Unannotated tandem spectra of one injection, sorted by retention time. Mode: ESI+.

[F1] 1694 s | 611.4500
m/z: 149.044 199.133 213.148 221.084 222.084 239.094 281.052 285.010 286.009 299.061 300.062 309.278 355.070 356.070
Rel. Int.: 10 13 15 18 10 11 8 13 9 12 12 36 68 100

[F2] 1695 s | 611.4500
m/z: 355.186 356.185 587.114 593.685 594.625 595.620
Rel. Int.: 20 28 5 12 100 6

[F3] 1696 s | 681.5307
m/z: 594.615 663.566 664.677 673.254
Rel. Int.: 100 10 4 24

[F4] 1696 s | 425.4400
m/z: 140.143 141.147 142.150 425.439
Rel. Int.: 100 60 5 21

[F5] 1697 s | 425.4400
m/z: 140.145 141.174 341.392 351.426 369.379 407.500
Rel. Int.: 100 64 8 7 15 26

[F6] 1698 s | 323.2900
m/z: 123.116 137.168 151.141 165.198 179.168 183.182 197.194 207.259 211.267 253.243 267.308 277.314 287.340 305.337
Rel. Int.: 8 8 7 9 8 7 9 8 10 13 18 12 16 100

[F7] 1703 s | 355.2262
m/z: 103.139 137.152 153.015 239.281 240.295 257.267 267.241 291.319 299.288 299.963
Rel. Int.: 14 5 6 36 6 4 6 9 100 8

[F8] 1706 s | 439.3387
m/z: 295.333 313.376 317.355 337.248 355.341 365.443 381.390 382.411 383.329 393.474 395.470 420.516 421.464 422.511
Rel. Int.: 4 4 5 10 4 15 6 6 46 9 5 24 100 10

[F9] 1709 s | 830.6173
m/z: 443.469 812.859 813.870
Rel. Int.: 5 10 100

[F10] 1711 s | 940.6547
m/z: 199.243 331.369 340.161 459.535 487.514 503.572 566.386 567.317 584.386 923.307 923.964
Rel. Int.: 63 7 7 4 8 6 100 7 10 26 53

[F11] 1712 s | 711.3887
m/z: 594.622 595.622 596.644 599.639 637.662 650.748 651.677 652.661 653.636 666.702 675.817 692.849 693.744 694.640
Rel. Int.: 23 100 27 9 12 10 30 19 89 11 11 22 38 21

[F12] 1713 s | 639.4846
m/z: 375.251 376.259 394.089 468.285 510.368 594.425
Rel. Int.: 5 17 4 4 76 100

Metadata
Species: Homo sapiens
Acquired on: LTQ Orbitrap Velos
Treatment: icMERS-CoV infection
Time: 36 h
Material: primary human airway epithelial cells
Method: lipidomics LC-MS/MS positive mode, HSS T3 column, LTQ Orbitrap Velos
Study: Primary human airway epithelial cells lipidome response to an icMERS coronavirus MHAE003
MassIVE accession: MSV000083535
